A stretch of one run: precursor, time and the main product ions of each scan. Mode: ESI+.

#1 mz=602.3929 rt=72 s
up to 10%: m/z 526.3301
over 10%: m/z 602.3937	544.3408	184.0728

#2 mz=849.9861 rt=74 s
up to 10%: m/z 591.3196	568.3538	568.3373	567.3118	483.2466	407.2484
over 10%: m/z 849.9894	590.3225	566.3203	542.3279	531.2491	507.2379

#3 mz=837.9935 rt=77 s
up to 10%: m/z 591.3280	568.3327	544.3463	520.3368	104.1062
over 10%: m/z 837.9831	590.3250	566.3223	542.3234	531.2534	507.2473	483.2469

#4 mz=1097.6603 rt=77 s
up to 10%: m/z 568.3413	520.3389
over 10%: m/z 1085.6609	1061.6683	1039.6708	590.3202	566.3227	544.3397	542.3217

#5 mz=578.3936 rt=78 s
up to 10%: m/z 502.3296
over 10%: m/z 578.3942	520.3407	184.0734

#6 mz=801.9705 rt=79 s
up to 10%: m/z 568.3485	543.3190
over 10%: m/z 801.9753	544.3380	542.3177	520.3389	483.2534

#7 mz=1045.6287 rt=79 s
up to 10%: m/z 568.3358
over 10%: m/z 1045.6322	544.3405	520.3400

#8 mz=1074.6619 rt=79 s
up to 10%: m/z 1064.6567	1062.6659	1062.6232	1040.6732	1039.7374	590.3184	568.3371	567.3226	566.3246	545.3354	544.3400	543.3236	542.3209	521.3455	520.3399	483.2498
over 10%: m/z 1074.6584	1063.6699	1061.6580	1039.6708

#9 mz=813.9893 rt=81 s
over 10%: m/z 813.9809	566.3223	544.3398	542.3196	520.3407	507.2513	483.2492

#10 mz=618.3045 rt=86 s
up to 10%: m/z 559.1778	520.3373	502.2596	499.2191	455.1887	443.1878	439.1920	319.1945	282.0410	184.0739	162.9464	104.1074
over 10%: m/z 618.3102	558.2853

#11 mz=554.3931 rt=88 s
up to 10%: m/z 478.3296
over 10%: m/z 554.3931	496.3408	184.0733

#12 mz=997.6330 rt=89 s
up to 10%: m/z 502.3457
over 10%: m/z 520.3369	496.3383

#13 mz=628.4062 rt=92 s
up to 10%: m/z 552.3431	497.3427	496.3439
over 10%: m/z 628.4079	570.3542	184.0730

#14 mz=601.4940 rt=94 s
up to 10%: m/z 541.3065	518.3222	437.2042	314.2723	222.1415	221.1364	178.1145	134.0871
over 10%: m/z 584.4460	519.3267	460.2516	438.2104	416.2560	415.2574	177.1112	133.0858	89.0595

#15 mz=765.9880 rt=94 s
over 10%: m/z 765.9875	518.3229	459.2491

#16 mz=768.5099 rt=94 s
up to 10%: m/z 545.3545	520.3257	460.2517	437.2031
over 10%: m/z 768.5038	544.3380	523.3615	522.3539	519.3286	518.3222	497.3432	496.3424	459.2537	184.0720

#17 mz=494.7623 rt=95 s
up to 10%: m/z 476.3374	313.2677
over 10%: m/z 478.3325	477.2127	476.3020	435.1586	184.0750	104.1078

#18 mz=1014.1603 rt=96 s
up to 10%: m/z 460.2534
over 10%: m/z 1014.1588	519.3264	518.3234	459.2487

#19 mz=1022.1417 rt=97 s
up to 10%: m/z 1017.7109	1014.6318	1013.7051	1013.6238	535.3157	518.3563	510.3459	496.3626	496.3363	476.2275
over 10%: m/z 1022.1533	1017.6863	1014.6806	1013.6658	535.2932	534.2968	519.3261	518.3211	497.3425

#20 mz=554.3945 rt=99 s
up to 10%: m/z 478.3298
over 10%: m/z 554.3944	496.3399	184.0728

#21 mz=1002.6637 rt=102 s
up to 10%: m/z 992.6880	522.3532	518.3226
over 10%: m/z 1002.6585	991.6700	496.3415

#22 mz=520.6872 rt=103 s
up to 10%: m/z 518.6870	504.3449	503.2372	497.3518	485.2633	478.3227	315.2786	313.2733	146.9800	124.9994	86.0983
over 10%: m/z 518.3176	502.3288	496.3392	461.2536	460.2540	459.2469	184.0723	104.1078

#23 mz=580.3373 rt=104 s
up to 10%: m/z 504.3450
over 10%: m/z 522.3560	184.0734

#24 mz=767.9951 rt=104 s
up to 10%: m/z 504.3513	478.3311	459.2547	184.0722
over 10%: m/z 767.9968	544.3381	522.3544	518.3229	496.3396	485.2596

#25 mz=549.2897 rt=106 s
up to 10%: m/z 531.3682	504.3472	59.0623
over 10%: m/z 549.2909	185.0760	184.0723

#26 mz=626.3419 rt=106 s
up to 10%: m/z 568.3388
over 10%: m/z 626.3397	566.3177	544.3368	485.2642	463.2204

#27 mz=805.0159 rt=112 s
over 10%: m/z 805.0139	544.3394	485.2629

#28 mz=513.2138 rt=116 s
over 10%: m/z 513.2170	457.1531

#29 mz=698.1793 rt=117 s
up to 10%: m/z 580.3570
over 10%: m/z 698.1788	656.1738	638.1600	594.1700	521.1389

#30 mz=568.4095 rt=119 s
up to 10%: m/z 492.3437
over 10%: m/z 568.4094	510.3572	184.0728

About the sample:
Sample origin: Mus musculus
This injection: time: 24 weeks of age; treatment: control diet; material: plasma; strain: C57BL/6
Title: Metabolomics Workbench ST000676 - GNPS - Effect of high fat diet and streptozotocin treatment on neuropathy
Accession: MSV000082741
